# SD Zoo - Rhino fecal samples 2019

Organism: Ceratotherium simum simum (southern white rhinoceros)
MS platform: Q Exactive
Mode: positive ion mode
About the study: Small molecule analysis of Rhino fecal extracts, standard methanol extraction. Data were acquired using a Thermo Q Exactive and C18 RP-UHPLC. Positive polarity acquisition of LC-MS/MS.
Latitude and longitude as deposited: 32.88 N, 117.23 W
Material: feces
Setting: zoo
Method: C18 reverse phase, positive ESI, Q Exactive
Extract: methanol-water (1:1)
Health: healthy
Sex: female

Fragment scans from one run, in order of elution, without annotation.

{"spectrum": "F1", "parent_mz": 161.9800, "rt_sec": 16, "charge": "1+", "ions": [[60.0447,15],[60.0812,37],[70.0654,14],[72.0445,18],[72.0808,17],[84.0445,21],[84.0809,13],[85.0284,20],[86.0600,11],[87.0440,13],[98.0600,19],[100.0243,22],[102.0551,32],[102.0913,20],[103.0240,15],[103.0388,29],[116.0708,14],[116.1071,11],[132.0807,17],[133.0344,44],[138.9638,64],[144.0661,13],[144.0763,12],[144.1017,21],[151.0450,15],[156.9746,1000],[157.9752,73],[161.9797,19]]}

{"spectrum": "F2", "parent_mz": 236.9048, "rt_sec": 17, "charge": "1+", "ions": [[70.0659,267],[72.0447,393],[72.0810,339],[84.0806,375],[86.0601,436],[86.0965,412],[101.0596,614],[149.0110,1000],[156.9745,588],[174.9854,465],[182.0816,265],[218.1021,376],[218.1387,676],[218.9299,509]]}

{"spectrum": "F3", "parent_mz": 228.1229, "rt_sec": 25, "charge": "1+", "ions": [[70.0654,317],[72.0810,234],[82.0652,159],[83.0604,144],[84.0444,353],[84.0808,301],[86.0963,272],[87.0441,152],[99.0439,230],[100.0755,141],[101.0596,407],[108.0443,257],[112.0392,169],[114.0549,162],[116.0704,203],[124.0395,174],[126.0547,424],[154.0494,189],[164.1067,158],[166.0497,137],[182.1172,778],[183.1130,292],[184.0603,541],[193.0970,163],[210.0755,277],[210.1126,201],[211.1069,169],[228.1213,1000]]}

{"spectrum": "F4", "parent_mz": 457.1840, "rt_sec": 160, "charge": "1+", "ions": [[77.0421,78],[185.1491,80],[230.9507,85],[457.1832,1000]]}

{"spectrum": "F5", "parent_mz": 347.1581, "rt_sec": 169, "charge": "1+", "ions": [[50.9097,40],[63.9533,47],[139.1754,48],[182.0281,48],[204.0633,271],[263.0794,52],[265.0845,86],[290.7842,60],[311.0904,110],[347.1554,1000]]}

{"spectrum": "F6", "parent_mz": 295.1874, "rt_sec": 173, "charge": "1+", "ions": [[50.0216,43],[109.0269,58],[134.0018,52],[168.7932,54],[277.0868,75],[277.1406,80],[295.1877,1000]]}

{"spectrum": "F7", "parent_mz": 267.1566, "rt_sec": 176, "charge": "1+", "ions": [[107.0485,57],[267.1564,1000]]}

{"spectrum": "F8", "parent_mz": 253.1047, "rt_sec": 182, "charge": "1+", "ions": [[63.9548,54],[119.9492,59],[133.1009,69],[197.0839,73],[206.1544,553],[207.1573,142],[234.1487,405],[235.1517,102],[253.1053,1000]]}

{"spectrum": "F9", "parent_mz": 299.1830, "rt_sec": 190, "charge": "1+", "ions": [[67.0548,17],[94.0629,15],[101.0197,14],[107.0491,42],[121.0284,21],[123.0433,18],[131.0490,41],[159.0440,48],[161.0598,36],[199.0749,17],[207.0795,58],[210.0684,27],[211.0750,49],[220.8515,15],[225.0914,209],[226.0942,25],[227.0702,50],[235.0746,55],[253.0861,1000],[254.0896,138],[257.0810,224],[258.0845,20],[263.0696,30],[263.1981,18],[271.0959,33],[281.0802,153],[282.0841,30],[299.1824,168]]}

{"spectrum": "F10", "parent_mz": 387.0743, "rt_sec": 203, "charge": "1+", "ions": [[64.0674,404],[64.9015,330],[91.9676,372],[194.0306,409],[209.1337,465],[343.0507,490],[350.8180,418],[368.2102,772],[369.0656,1000],[387.0754,894]]}

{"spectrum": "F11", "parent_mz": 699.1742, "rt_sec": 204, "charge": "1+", "ions": [[56.0195,33],[70.9029,33],[145.0155,36],[218.2071,38],[237.0412,37],[249.0426,106],[299.0942,43],[307.8688,36],[325.0743,442],[343.0853,411],[344.0938,43],[369.0644,853],[370.0686,58],[384.0360,41],[387.0260,63],[387.0753,1000],[388.0795,90],[410.0857,51]]}

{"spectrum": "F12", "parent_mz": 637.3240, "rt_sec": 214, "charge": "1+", "ions": [[56.9792,25],[166.0529,33],[271.1441,55],[343.1656,327],[344.1731,1000],[345.1773,114],[402.1108,34],[469.2578,64],[553.2778,37],[637.3249,76]]}

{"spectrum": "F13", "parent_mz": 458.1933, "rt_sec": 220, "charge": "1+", "ions": [[62.9909,48],[247.8518,59],[275.0587,115],[292.7299,71],[458.1934,1000]]}

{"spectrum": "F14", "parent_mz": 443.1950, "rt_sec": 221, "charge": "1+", "ions": [[55.0237,21],[111.9876,30],[112.0753,36],[118.0860,38],[160.0967,30],[223.0618,35],[241.0746,295],[250.8356,28],[259.0854,1000],[260.0896,71],[277.0676,42],[277.0959,553],[278.1007,39],[298.2901,29],[300.7463,28],[302.1958,75],[306.7043,27],[443.1941,279]]}

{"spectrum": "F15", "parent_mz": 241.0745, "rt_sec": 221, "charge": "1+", "ions": [[56.9652,68],[79.1128,20],[147.0439,47],[185.0483,218],[197.0477,50],[199.0742,62],[203.0594,219],[211.0636,73],[213.0923,62],[215.0586,41],[215.0955,27],[223.0624,188],[241.0744,1000]]}

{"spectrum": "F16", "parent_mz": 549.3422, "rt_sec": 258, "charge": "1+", "ions": [[82.0510,20],[139.8884,20],[273.9303,23],[285.1594,30],[299.1752,395],[300.1488,49],[300.1831,1000],[301.1868,80],[424.2601,70],[425.2658,91],[426.2716,27],[456.4588,28],[549.3421,161]]}

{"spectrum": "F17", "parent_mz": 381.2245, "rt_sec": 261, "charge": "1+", "ions": [[104.1389,138],[147.1169,120],[381.2209,1000]]}

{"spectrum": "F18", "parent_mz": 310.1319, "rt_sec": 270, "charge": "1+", "ions": [[69.0699,15],[69.8874,13],[81.0701,46],[95.0855,14],[99.0803,14],[107.0856,22],[109.1011,20],[121.1011,25],[123.0414,29],[125.0963,17],[213.0798,68],[220.9327,16],[231.0903,57],[237.9132,16],[239.0963,77],[251.0949,88],[257.1054,52],[269.1056,482],[270.1092,32],[287.1163,1000],[288.1197,65],[291.1959,19],[305.1268,802],[306.1305,62]]}

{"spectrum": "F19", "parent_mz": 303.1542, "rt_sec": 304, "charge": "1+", "ions": [[85.0196,58],[109.1013,65],[152.1060,53],[303.1541,1000]]}

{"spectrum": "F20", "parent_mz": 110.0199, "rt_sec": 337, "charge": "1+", "ions": [[55.0547,11],[67.0546,42],[68.9429,11],[72.9374,36],[77.9989,97],[79.0544,15],[81.0698,28],[86.0063,30],[87.0041,1000],[88.0041,49],[90.9476,33],[96.0093,116],[97.0092,27],[100.0245,11],[105.0032,23]]}

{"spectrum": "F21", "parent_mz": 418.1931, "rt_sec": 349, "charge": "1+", "ions": [[56.9652,176],[97.0838,51],[164.0516,53],[170.9636,175],[186.8455,55],[188.9743,113],[257.7161,57],[281.1796,81],[295.1939,264],[299.1899,370],[309.3124,62],[313.2059,128],[317.1991,127],[359.1552,110],[377.1664,943],[395.1782,1000]]}

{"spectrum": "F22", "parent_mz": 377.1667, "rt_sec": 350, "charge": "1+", "ions": [[56.9161,60],[56.9653,281],[62.0864,51],[84.9924,58],[104.9701,61],[151.8897,60],[152.9521,93],[170.9635,265],[188.9738,190],[213.9942,63],[281.1804,170],[295.1950,453],[299.1897,692],[300.1922,96],[313.2044,209],[317.1998,242],[359.1551,187],[377.1664,1000]]}

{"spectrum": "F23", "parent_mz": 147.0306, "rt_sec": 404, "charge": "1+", "ions": [[56.9652,20],[64.9275,36],[78.9970,13],[91.0544,12],[97.0076,39],[102.9889,17],[104.9077,10],[105.0698,14],[105.9535,20],[106.0037,11],[119.0851,26],[122.0194,48],[123.9643,160],[124.0148,1000],[130.0289,13],[142.0252,106],[147.0309,38]]}

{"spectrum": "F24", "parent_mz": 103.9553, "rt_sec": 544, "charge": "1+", "ions": [[58.0655,108],[62.9294,1000],[86.0119,37]]}

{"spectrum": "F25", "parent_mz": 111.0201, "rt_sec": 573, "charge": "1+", "ions": [[55.0547,620],[69.0449,869],[70.0405,370],[83.0606,872],[88.0044,571],[93.0447,461],[93.0700,1000]]}

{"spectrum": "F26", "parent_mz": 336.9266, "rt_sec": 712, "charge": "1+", "ions": [[58.9657,36],[62.0233,35],[64.9777,1000],[94.1039,35],[113.0124,47],[124.0871,49],[149.0705,69],[200.9520,143],[213.1137,311],[218.8692,54],[258.1534,43],[280.8097,42]]}

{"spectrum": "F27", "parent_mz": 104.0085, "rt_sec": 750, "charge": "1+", "ions": [[56.9652,14],[58.0656,18],[60.9869,80],[62.9295,12],[78.9972,195],[84.9598,36],[97.0076,1000],[99.0032,65]]}
